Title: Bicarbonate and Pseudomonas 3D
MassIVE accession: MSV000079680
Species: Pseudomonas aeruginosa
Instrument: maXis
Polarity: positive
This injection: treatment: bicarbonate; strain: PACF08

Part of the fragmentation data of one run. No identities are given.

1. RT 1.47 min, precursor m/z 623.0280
#m/z,Int.
186.968,0.688
194.883,0.469
223.068,0.635
248.101,0.448
248.979,0.490
269.943,0.469
288.005,0.406
301.156,0.469
310.997,0.458
320.958,0.490
329.976,0.698
339.234,0.552
341.235,0.552
378.903,0.635
393.990,0.583
429.068,0.625
436.038,0.604
455.991,0.437
457.968,0.583
477.012,0.781
477.997,1.000
495.818,0.542
517.151,0.563
527.134,0.573
533.006,0.427
581.398,0.573
582.631,0.552
623.035,0.656

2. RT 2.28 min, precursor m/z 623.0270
#m/z,Int.
118.063,0.675
211.001,0.530
225.055,0.434
289.944,0.458
306.015,0.530
307.693,0.482
310.948,0.771
311.983,0.446
331.183,0.434
331.947,0.675
333.005,0.735
335.120,0.446
343.261,0.518
345.198,0.542
359.205,0.434
388.779,0.542
411.888,0.542
430.460,0.940
433.811,0.759
435.183,0.458
436.806,0.470
475.996,0.615
477.993,0.699
512.766,0.542
540.004,0.988
541.018,0.638
548.735,0.699
623.035,1.000

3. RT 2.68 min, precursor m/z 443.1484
#m/z,Int.
85.036,0.050
112.049,0.057
112.089,0.060
113.070,0.108
115.091,0.057
130.110,0.063
134.039,0.057
152.057,0.100
170.115,0.061
180.083,0.058
181.823,0.053
187.109,0.051
197.107,0.059
230.057,0.051
233.069,1.000
234.074,0.133
240.074,0.052
243.985,0.069
264.892,0.059
268.166,0.050
284.082,0.050
288.029,0.057
290.110,0.058
309.072,0.054
310.882,0.052
321.275,0.049
330.200,0.049
334.131,0.057

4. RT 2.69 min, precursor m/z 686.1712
#m/z,Int.
187.071,0.100
200.059,0.083
233.072,0.071
291.083,0.081
327.080,0.089
343.147,0.075
346.055,0.097
357.726,0.112
366.113,0.089
380.782,0.078
421.456,0.112
427.176,0.111
444.207,0.078
452.896,0.074
459.069,0.080
461.069,0.346
462.070,0.071
467.105,0.083
475.112,0.071
475.411,0.071
476.095,1.000
477.099,0.321
480.204,0.075
516.076,0.078
530.673,0.072
598.635,0.072
609.323,0.081
672.947,0.077

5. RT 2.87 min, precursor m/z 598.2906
#m/z,Int.
86.058,0.140
110.047,0.134
143.079,0.136
171.079,0.219
172.117,0.132
173.099,0.191
229.126,0.140
259.152,0.132
346.203,0.130
354.069,0.161
385.229,0.128
396.250,0.138
428.205,0.526
428.703,0.563
438.244,0.136
456.717,0.179
462.743,0.183
470.260,0.171
477.133,0.146
484.163,0.144
505.255,0.128
513.239,1.000
513.741,0.406
514.239,0.191
514.735,0.213
531.208,0.136
537.250,0.132
595.972,0.169

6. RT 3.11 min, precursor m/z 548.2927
#m/z,Int.
86.097,0.188
110.074,0.229
112.087,0.174
113.074,0.169
124.109,0.172
142.126,0.177
152.107,0.188
179.794,0.172
185.105,0.216
185.128,0.242
187.143,1.000
197.130,0.409
203.101,0.508
215.138,0.690
217.099,0.193
221.078,0.370
226.130,0.185
226.153,0.219
229.116,0.492
246.126,0.169
281.031,0.224
310.210,0.300
318.168,0.182
408.490,0.201
465.821,0.219
501.798,0.180
502.234,0.180
528.714,0.180

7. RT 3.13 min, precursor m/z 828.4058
#m/z,Int.
86.097,0.112
101.073,0.113
129.098,0.105
136.051,0.092
152.060,0.115
183.096,0.107
189.085,0.158
242.152,0.120
243.149,0.136
245.114,0.102
265.153,0.126
276.117,0.090
312.148,0.097
341.216,0.138
364.710,0.110
369.207,0.110
471.224,0.099
472.200,0.102
477.098,0.094
488.197,1.000
489.199,0.342
587.206,0.092
587.268,0.236
588.275,0.241
682.378,0.095
683.351,0.099
764.340,0.090
828.406,0.392

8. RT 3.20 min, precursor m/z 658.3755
#m/z,Int.
86.095,0.210
171.078,0.149
173.134,0.149
186.094,0.158
198.086,0.201
217.118,0.599
218.129,0.272
225.126,0.139
228.104,0.141
229.120,0.125
231.097,0.249
242.152,1.000
244.131,0.152
272.880,0.147
298.139,0.340
301.154,0.127
311.171,0.585
312.178,0.189
316.150,0.164
329.182,0.603
383.229,0.127
396.261,0.137
407.225,0.139
411.228,0.131
424.251,0.380
437.005,0.135
442.256,0.152
658.376,0.284

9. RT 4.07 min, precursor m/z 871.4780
#m/z,Int.
86.099,0.085
127.049,0.086
176.082,0.083
207.107,0.084
213.088,0.084
229.118,0.190
270.126,0.092
280.215,0.081
298.140,0.217
298.208,0.080
316.146,0.107
317.153,0.199
327.176,0.129
397.303,0.079
411.221,0.090
425.249,0.078
429.238,0.106
439.257,0.081
443.250,1.000
443.304,0.110
444.256,0.535
554.279,0.096
641.309,0.089
642.343,0.080
644.139,0.083
737.391,0.078
754.397,0.186
871.474,0.219

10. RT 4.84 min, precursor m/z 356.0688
#m/z,Int.
100.082,0.126
101.049,0.126
105.068,0.150
138.087,0.122
157.092,0.112
179.060,0.110
181.082,0.178
182.081,0.131
198.073,0.178
199.949,0.124
207.057,1.000
208.075,0.110
219.022,0.203
225.070,0.344
244.038,0.360
248.045,0.129
252.870,0.119
253.043,0.126
254.046,0.150
255.047,0.383
256.056,0.119
273.056,0.395
281.021,0.131
299.038,0.112
309.027,0.110
313.065,0.124
317.036,0.110
337.011,0.115

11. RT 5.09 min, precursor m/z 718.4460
#m/z,Int.
177.136,0.138
313.097,0.150
337.254,0.310
405.286,0.140
412.285,0.776
414.293,0.150
430.292,1.000
431.303,0.231
448.306,0.381
448.368,0.145
449.307,0.332
466.316,0.282
467.314,0.229
485.290,0.157
485.793,0.155
488.297,0.364
489.305,0.231
504.257,0.366
505.264,0.253
506.267,0.142
506.305,0.138
522.283,0.145
523.294,0.142
524.222,0.155
530.782,0.172
568.880,0.138
629.132,0.138
681.186,0.140

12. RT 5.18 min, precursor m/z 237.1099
#m/z,Int.
132.902,0.125
152.048,0.079
153.059,0.104
163.111,0.089
165.084,0.117
166.069,0.138
167.077,0.231
168.922,0.055
168.979,0.053
172.955,0.151
179.009,0.125
179.063,0.321
179.153,0.066
180.067,0.108
181.071,0.108
181.095,0.106
185.078,0.068
192.067,0.231
193.077,0.673
194.085,1.000
195.091,0.338
197.070,0.093
207.067,0.091
210.084,0.079
210.107,0.127
226.073,0.142
235.199,0.104

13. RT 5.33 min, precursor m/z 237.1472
#m/z,Int.
79.052,0.150
118.940,0.137
135.084,0.178
137.054,0.128
151.038,0.106
154.062,0.113
161.978,0.111
166.064,0.106
168.079,0.178
169.915,0.089
175.061,0.108
176.072,0.150
179.062,0.141
180.051,0.113
180.078,0.111
183.058,0.113
187.030,0.167
192.074,0.126
193.078,0.599
193.111,0.128
194.085,1.000
195.093,0.232
196.092,0.126
197.073,0.202
211.090,0.095
222.077,0.089
223.094,0.128
226.069,0.141

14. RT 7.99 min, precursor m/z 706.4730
#m/z,Int.
94.068,0.099
125.001,0.106
180.115,0.087
183.032,0.090
184.075,1.000
185.075,0.144
205.109,0.098
235.095,0.096
247.203,0.102
265.186,0.089
291.228,0.259
313.263,0.095
337.212,0.087
338.224,0.089
339.190,0.093
351.155,0.087
355.268,0.096
365.231,0.089
377.257,0.096
381.173,0.095
381.279,0.087
392.315,0.650
393.310,0.140
405.203,0.104
408.901,0.106
563.504,0.124
688.449,0.099
704.583,0.112

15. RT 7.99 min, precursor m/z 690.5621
#m/z,Int.
47.996,0.077
173.099,0.069
185.078,0.082
206.095,0.088
248.120,0.068
253.079,0.077
319.262,0.074
321.208,0.081
321.238,0.183
322.255,0.073
331.252,0.097
341.059,0.077
347.260,0.122
350.265,0.068
362.244,0.067
363.277,0.100
365.326,0.092
391.275,0.119
392.315,1.000
392.372,0.083
393.318,0.322
396.693,0.069
401.200,0.070
417.223,0.079
421.243,0.070
423.900,0.076
553.067,0.067
651.506,0.068

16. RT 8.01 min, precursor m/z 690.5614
#m/z,Int.
183.109,0.133
234.166,0.138
282.275,0.127
319.224,0.131
320.132,0.120
321.201,0.124
321.236,0.277
322.237,0.129
324.210,0.127
337.142,0.129
337.237,0.140
347.257,0.153
350.270,0.122
361.231,0.133
361.288,0.138
371.181,0.144
386.232,0.122
391.287,0.122
391.343,0.164
392.313,1.000
393.260,0.214
393.319,0.410
394.323,0.203
408.261,0.142
453.463,0.127
549.498,0.148
610.050,0.127
629.073,0.138

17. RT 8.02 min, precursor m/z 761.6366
#m/z,Int.
86.093,0.087
168.147,0.085
184.075,0.539
234.111,0.099
273.153,0.085
292.312,0.093
349.231,0.087
364.221,0.102
371.212,0.087
379.170,0.087
381.197,0.093
381.265,0.107
392.313,1.000
393.193,0.092
393.262,0.179
393.317,0.345
394.108,0.109
394.321,0.087
395.248,0.126
409.198,0.085
418.380,0.087
429.158,0.096
436.286,0.106
451.302,0.084
469.307,0.087
504.344,0.087
661.595,0.106
758.575,0.102

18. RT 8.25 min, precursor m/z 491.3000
#m/z,Int.
96.088,0.097
109.102,0.127
139.037,0.121
141.985,0.109
143.958,0.109
164.931,0.248
193.114,0.111
210.075,0.107
227.087,0.109
230.117,0.133
232.987,0.105
268.202,0.117
271.172,0.125
277.139,0.117
282.149,0.113
323.227,0.113
339.215,0.105
349.187,0.123
383.257,0.135
406.204,0.121
413.324,0.322
414.330,0.167
443.332,0.101
445.368,0.101
446.311,0.105
452.321,0.147
488.372,0.105
491.299,1.000

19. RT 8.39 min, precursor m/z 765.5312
#m/z,Int.
124.014,0.146
140.068,0.124
141.152,0.186
142.948,0.137
143.841,0.165
175.095,0.122
181.162,0.122
184.075,0.460
218.966,0.141
237.193,0.124
313.277,0.171
323.209,0.126
327.288,0.129
367.267,0.167
379.248,0.124
383.220,0.131
395.400,0.143
438.145,0.124
439.277,0.150
452.363,0.184
461.114,0.129
515.038,0.139
527.235,0.124
549.082,0.129
578.517,0.133
602.035,0.137
625.504,0.163
765.538,1.000

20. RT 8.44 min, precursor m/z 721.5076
#m/z,Int.
95.091,0.212
97.104,0.212
110.103,0.229
164.926,0.201
180.900,0.246
184.075,0.447
202.032,0.225
266.269,0.290
269.059,0.218
279.221,0.212
293.091,0.239
295.211,0.205
308.147,0.195
343.085,0.201
351.289,0.225
357.110,0.256
367.072,0.212
391.138,0.218
391.281,0.542
392.321,0.328
393.193,0.242
401.231,0.201
405.267,0.222
421.191,0.201
425.284,0.201
577.522,0.795
578.522,0.645
721.504,1.000

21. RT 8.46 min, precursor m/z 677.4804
#m/z,Int.
89.059,0.125
112.987,0.101
179.100,0.108
194.209,0.125
255.078,0.108
305.241,0.147
305.266,0.190
321.240,0.140
323.202,0.149
334.234,0.115
337.289,0.106
345.153,0.114
347.256,0.138
349.276,0.156
349.310,0.110
350.239,0.184
351.249,0.607
352.254,0.149
375.283,0.101
378.335,0.268
391.286,0.181
408.189,0.115
419.190,0.112
421.292,0.108
441.225,0.104
535.482,0.104
590.169,0.102
677.480,1.000

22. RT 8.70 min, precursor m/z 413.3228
#m/z,Int.
91.052,0.110
98.973,0.119
107.089,0.110
109.101,0.149
111.081,0.102
121.098,0.125
131.034,0.159
136.952,0.108
147.121,0.146
177.168,0.138
184.082,0.136
188.114,0.127
195.080,0.153
200.166,0.123
229.174,0.104
231.210,0.106
233.194,0.121
256.035,0.123
265.218,0.110
319.293,0.117
335.294,0.121
361.300,0.151
374.190,0.113
375.298,0.125
377.308,0.110
395.305,0.104
411.475,0.113
413.323,1.000

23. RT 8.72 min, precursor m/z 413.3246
#m/z,Int.
79.054,0.123
95.044,0.074
95.088,0.096
98.969,0.085
98.985,0.072
99.068,0.125
119.085,0.092
121.063,0.087
153.057,0.078
159.124,0.081
184.087,0.105
187.090,0.090
203.030,0.074
213.116,0.083
221.151,0.083
231.065,0.085
242.296,0.070
263.189,0.070
282.095,0.087
322.337,0.095
352.362,0.085
355.196,0.110
365.201,0.072
367.239,0.092
398.254,0.083
411.247,0.081
411.493,0.073
413.323,1.000

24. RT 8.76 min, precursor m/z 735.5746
#m/z,Int.
138.052,0.104
143.984,0.105
155.011,0.116
184.075,0.388
184.101,0.124
207.067,0.100
209.134,0.114
262.880,0.109
281.105,0.109
309.090,0.128
311.236,0.099
335.211,0.100
337.119,0.099
376.293,0.116
377.269,0.325
377.304,0.116
378.352,0.107
379.283,1.000
380.288,0.208
389.309,0.100
399.172,0.116
406.346,0.109
410.308,0.122
535.345,0.119
591.512,0.111
595.148,0.104
599.512,0.141
733.591,0.105

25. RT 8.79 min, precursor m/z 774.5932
#m/z,Int.
80.017,0.191
132.980,0.188
133.085,0.417
147.121,0.202
151.111,0.194
177.111,0.396
184.075,1.000
220.129,0.191
227.213,0.173
360.264,0.185
363.285,0.199
377.273,0.199
379.991,0.226
403.276,0.276
409.692,0.194
415.308,0.235
419.320,0.220
433.335,0.197
465.221,0.249
478.315,0.182
481.075,0.202
492.711,0.199
511.197,0.182
613.486,0.249
617.505,0.317
631.558,0.279
772.542,0.299
774.591,0.226

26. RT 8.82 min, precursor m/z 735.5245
#m/z,Int.
111.083,0.097
134.092,0.159
184.076,0.343
185.076,0.100
186.080,0.085
197.062,0.077
211.246,0.100
213.980,0.075
224.013,0.073
259.142,0.094
287.122,0.086
295.279,0.075
309.300,0.082
312.271,0.086
313.264,0.077
313.291,0.078
335.218,0.125
338.114,0.079
341.254,0.090
345.279,0.086
363.277,0.085
379.271,0.140
387.293,0.098
408.727,0.113
461.742,0.079
549.510,0.096
732.547,0.077
735.523,1.000

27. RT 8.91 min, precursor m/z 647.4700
#m/z,Int.
175.118,0.107
182.121,0.096
184.976,0.093
233.173,0.097
255.107,0.099
256.277,0.081
264.264,0.091
277.182,0.091
279.165,0.151
293.247,0.090
303.165,0.084
305.237,0.085
306.217,0.093
322.312,0.090
337.227,0.094
351.275,0.116
353.227,0.085
362.267,0.094
363.241,0.079
363.279,0.100
374.186,0.100
374.271,0.084
377.285,0.079
425.173,0.094
534.384,0.093
585.499,0.099
644.290,0.097
647.469,1.000

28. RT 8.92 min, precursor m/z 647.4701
#m/z,Int.
133.090,0.070
184.077,0.113
204.142,0.070
206.138,0.076
282.169,0.081
290.188,0.063
292.247,0.078
315.190,0.085
321.240,0.068
333.196,0.077
333.241,0.093
333.267,0.063
335.226,0.095
352.284,0.078
359.284,0.063
364.320,0.067
365.284,0.067
371.262,0.063
377.303,0.089
377.987,0.076
378.304,0.102
455.259,0.064
470.078,0.065
536.582,0.070
583.245,0.071
591.449,0.069
645.452,0.078
647.470,1.000

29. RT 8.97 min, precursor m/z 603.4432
#m/z,Int.
180.112,0.067
185.108,0.072
186.080,0.094
195.097,0.091
199.056,0.078
208.132,0.072
245.114,0.072
247.106,0.078
250.074,0.084
273.061,0.094
284.296,0.069
284.809,0.081
304.203,0.085
305.212,0.072
307.178,0.075
319.194,0.074
319.267,0.210
331.191,0.068
349.279,0.079
351.251,0.071
393.303,0.069
401.327,0.086
419.194,0.078
461.366,0.084
527.376,0.089
561.503,0.075
601.376,0.069
603.445,1.000

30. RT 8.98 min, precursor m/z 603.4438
#m/z,Int.
82.098,0.136
199.815,0.091
219.110,0.121
233.085,0.101
262.020,0.091
267.116,0.099
277.321,0.080
301.135,0.177
316.957,0.081
317.300,0.085
333.270,0.139
335.272,0.089
339.265,0.093
363.234,0.080
365.132,0.083
365.258,0.107
378.138,0.086
389.306,0.096
390.301,0.107
396.262,0.078
403.260,0.097
405.286,0.088
418.331,0.080
475.104,0.104
563.337,0.083
601.479,0.081
601.519,0.184
603.446,1.000

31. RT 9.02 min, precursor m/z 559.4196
#m/z,Int.
110.859,0.115
119.085,0.149
124.086,0.118
151.148,0.109
177.197,0.109
181.084,0.096
211.186,0.102
251.242,0.102
260.167,0.125
261.078,0.100
263.086,0.131
268.173,0.107
271.261,0.107
275.240,0.127
279.218,0.111
291.205,0.160
313.227,0.100
321.268,0.100
355.815,0.127
361.276,0.098
373.279,0.096
386.263,0.096
394.321,0.113
499.410,0.120
515.471,0.115
517.324,0.193
535.781,0.107
559.418,1.000

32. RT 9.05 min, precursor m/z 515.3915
#m/z,Int.
124.080,0.105
133.088,0.086
135.113,0.087
150.061,0.076
179.073,0.089
192.115,0.091
209.139,0.075
212.105,0.078
213.108,0.092
216.125,0.099
219.033,0.107
228.101,0.105
239.239,0.105
283.321,0.116
285.030,0.086
314.033,0.094
315.147,0.083
321.210,0.075
333.277,0.079
361.291,0.078
377.333,0.103
441.166,0.079
446.396,0.081
466.322,0.078
469.375,0.081
470.349,0.097
475.367,0.100
515.390,1.000

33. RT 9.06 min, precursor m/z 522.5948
#m/z,Int.
101.071,0.125
103.037,0.115
111.081,0.117
165.091,0.123
179.065,0.125
196.109,0.104
197.067,0.108
198.081,0.112
213.111,0.119
219.110,0.112
225.100,0.154
230.102,0.131
236.175,0.108
251.251,0.131
264.269,0.285
270.279,0.160
284.302,0.117
320.950,0.123
351.210,0.108
381.321,0.148
408.265,0.119
428.256,0.104
443.343,0.106
479.184,0.108
479.267,0.121
489.341,0.135
506.519,0.110
522.596,1.000

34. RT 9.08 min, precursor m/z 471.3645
#m/z,Int.
95.087,0.079
98.099,0.085
105.070,0.084
119.087,0.084
126.829,0.085
133.090,0.090
151.147,0.087
164.150,0.099
184.073,0.076
184.897,0.097
199.053,0.114
204.134,0.084
212.934,0.093
221.118,0.109
225.043,0.081
239.202,0.082
265.179,0.097
289.258,0.079
310.223,0.076
329.218,0.078
359.284,0.079
367.270,0.096
378.300,0.088
413.733,0.082
423.318,0.079
468.508,0.079
469.332,0.106
471.366,1.000

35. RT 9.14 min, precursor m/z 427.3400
#m/z,Int.
101.075,0.123
120.074,0.111
137.075,0.134
145.073,0.127
148.125,0.096
151.062,0.101
161.139,0.104
175.150,0.113
183.066,0.103
183.176,0.092
184.071,0.122
189.127,0.094
195.077,0.104
200.202,0.096
219.210,0.092
228.987,0.115
243.092,0.094
280.301,0.094
295.210,0.096
310.240,0.090
324.326,0.416
325.327,0.148
326.310,0.103
379.170,0.096
381.131,0.115
425.210,0.101
425.260,0.094
427.337,1.000

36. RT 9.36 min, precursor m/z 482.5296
#m/z,Int.
99.080,0.168
101.073,0.290
103.099,0.153
133.097,0.144
134.101,0.148
147.975,0.129
172.114,0.242
174.015,0.122
180.168,0.122
211.189,0.159
249.189,0.124
254.289,0.343
256.289,0.129
277.166,0.120
284.870,0.127
287.021,0.170
292.244,0.140
301.142,0.124
332.331,0.127
351.199,0.124
362.112,0.116
403.356,0.135
439.133,0.144
446.384,0.135
464.530,0.406
471.152,0.127
480.549,0.238
482.530,1.000

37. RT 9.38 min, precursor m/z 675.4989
#m/z,Int.
85.062,0.101
85.108,0.097
111.119,0.083
135.079,0.083
161.068,0.084
165.115,0.083
240.086,0.087
260.241,0.069
261.188,0.075
271.221,0.080
306.140,0.073
309.307,0.072
319.222,0.071
321.253,0.079
347.289,0.136
348.244,0.075
357.278,0.076
363.289,0.120
389.297,0.076
391.315,0.137
403.311,0.081
425.259,0.080
435.345,0.071
529.231,0.080
536.458,0.080
537.439,0.081
540.480,0.075
675.498,1.000

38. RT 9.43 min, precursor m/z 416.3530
#m/z,Int.
81.073,0.117
83.083,0.105
93.070,0.094
97.100,0.112
105.071,0.092
107.083,0.100
111.841,0.112
123.121,0.099
136.116,0.096
150.094,0.091
176.970,0.100
179.118,0.097
186.088,0.097
214.151,0.094
223.143,0.105
231.162,0.120
241.193,0.094
270.185,0.114
284.273,0.091
287.139,0.125
326.290,0.114
326.322,0.096
356.288,0.100
357.219,0.097
371.354,0.119
384.320,0.155
398.413,0.129
416.353,1.000

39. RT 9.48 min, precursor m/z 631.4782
#m/z,Int.
123.121,0.129
137.131,0.138
140.118,0.149
172.140,0.143
191.150,0.186
233.161,0.162
245.064,0.136
275.199,0.134
291.232,0.143
294.174,0.147
308.196,0.129
316.193,0.147
320.240,0.162
343.258,0.129
349.263,0.204
359.254,0.129
360.219,0.204
363.236,0.127
363.289,0.145
365.239,0.167
417.316,0.158
447.283,0.132
489.373,0.140
543.377,0.129
549.636,0.147
629.467,0.160
629.534,0.127
631.472,1.000

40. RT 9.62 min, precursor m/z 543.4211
#m/z,Int.
107.081,0.141
119.044,0.127
176.085,0.100
183.064,0.118
189.058,0.122
201.157,0.106
252.122,0.163
253.161,0.114
256.264,0.122
257.277,0.116
260.164,0.112
265.173,0.122
277.182,0.112
321.104,0.159
334.232,0.106
337.365,0.125
349.157,0.104
361.310,0.108
373.317,0.125
401.084,0.120
421.390,0.114
478.328,0.135
479.337,0.102
496.345,0.110
497.395,0.124
540.558,0.127
541.534,0.137
543.420,1.000

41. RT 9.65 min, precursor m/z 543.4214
#m/z,Int.
87.027,0.117
89.059,0.119
97.106,0.129
123.079,0.117
130.155,0.159
144.101,0.159
149.102,0.145
150.101,0.122
155.140,0.131
161.101,0.117
165.112,0.138
177.110,0.166
186.118,0.122
206.118,0.161
221.234,0.138
251.812,0.115
270.243,0.250
275.098,0.126
287.155,0.175
301.132,0.129
311.144,0.117
341.316,0.133
357.286,0.117
361.245,0.122
377.307,0.124
387.252,0.154
541.404,0.135
543.420,1.000

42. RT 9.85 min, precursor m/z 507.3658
#m/z,Int.
85.099,0.308
101.071,0.292
109.108,0.461
110.080,0.313
118.083,0.297
121.102,0.395
124.087,0.287
125.078,0.313
130.162,0.759
147.075,0.400
177.127,0.292
184.071,0.359
195.099,0.590
230.144,0.292
235.046,0.302
253.215,0.292
254.288,0.323
255.107,0.323
282.312,0.456
283.228,0.308
284.303,0.313
313.259,0.308
459.319,0.338
492.548,0.395
492.600,0.385
504.393,0.287
505.347,0.379
507.365,1.000

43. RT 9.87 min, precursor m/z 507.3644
#m/z,Int.
101.071,0.347
107.083,0.243
116.081,0.257
137.131,0.215
146.110,0.243
207.218,0.205
240.188,0.219
254.280,0.382
258.283,0.240
268.296,0.295
279.268,0.219
286.307,0.243
293.200,0.229
381.310,0.198
451.378,0.198
452.498,0.201
455.387,0.208
459.272,0.201
461.359,0.205
462.182,0.236
463.353,0.226
492.547,0.538
493.555,0.215
495.070,0.219
505.328,0.260
505.337,0.271
505.389,0.344
507.365,1.000

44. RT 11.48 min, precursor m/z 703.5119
#m/z,Int.
104.111,0.087
107.967,0.060
121.065,0.055
144.115,0.069
184.073,1.000
185.075,0.100
205.112,0.070
207.064,0.060
212.102,0.062
235.070,0.067
253.071,0.056
267.229,0.069
293.870,0.060
309.194,0.064
323.148,0.064
357.049,0.059
379.193,0.066
387.291,0.080
472.330,0.057
563.460,0.066
563.505,0.130
591.398,0.091
592.393,0.075
603.566,0.063
613.555,0.058
649.639,0.062
685.624,0.081
703.510,0.613

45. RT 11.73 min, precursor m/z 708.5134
#m/z,Int.
81.071,0.121
124.084,0.132
144.113,0.140
175.063,0.136
184.074,0.203
219.175,0.132
229.105,0.121
231.059,0.156
286.156,0.119
291.266,0.194
346.888,0.136
439.197,0.147
495.267,0.462
496.277,0.242
497.288,0.125
497.435,0.121
509.890,0.130
551.329,0.959
551.424,0.121
552.334,0.255
607.395,1.000
608.400,0.326
644.916,0.125
663.456,0.948
664.451,0.322
664.543,0.127
705.568,0.147
706.512,0.125

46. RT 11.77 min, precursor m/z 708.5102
#m/z,Int.
184.071,0.072
231.131,0.067
265.144,0.069
270.067,0.067
310.289,0.075
315.126,0.073
318.146,0.067
337.200,0.067
341.103,0.068
341.356,0.073
383.330,0.072
439.211,0.070
495.267,0.667
496.275,0.095
496.353,0.102
503.335,0.091
524.704,0.073
538.148,0.076
551.327,0.657
552.331,0.226
607.388,1.000
608.389,0.358
609.398,0.124
663.457,0.704
664.452,0.169
665.459,0.138
705.503,0.073
708.509,0.087

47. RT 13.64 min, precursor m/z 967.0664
#m/z,Int.
131.983,0.119
159.973,0.121
198.944,0.094
206.089,0.104
214.916,0.096
232.930,0.109
246.861,0.104
250.131,0.094
278.906,0.100
290.937,0.109
332.907,0.107
361.110,0.129
393.224,0.090
437.047,0.121
586.263,0.134
765.611,0.092
765.880,0.150
854.251,0.113
868.550,0.090
873.801,0.094
897.468,0.140
913.516,0.156
919.118,0.098
921.886,0.092
922.016,1.000
923.019,0.330
924.013,0.144
924.039,0.165

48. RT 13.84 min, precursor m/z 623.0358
#m/z,Int.
86.095,0.542
157.149,0.486
266.904,0.403
321.217,0.410
365.007,0.382
470.780,0.479
473.770,0.361
475.983,0.389
482.292,0.340
485.773,0.368
503.821,0.403
509.755,0.431
520.297,0.396
522.026,0.396
522.780,0.507
526.363,0.396
528.303,0.403
538.716,0.410
543.742,0.410
555.406,0.410
580.914,0.500
583.254,0.389
585.724,0.410
602.107,0.410
602.824,0.340
604.030,0.444
621.289,0.382
623.027,1.000
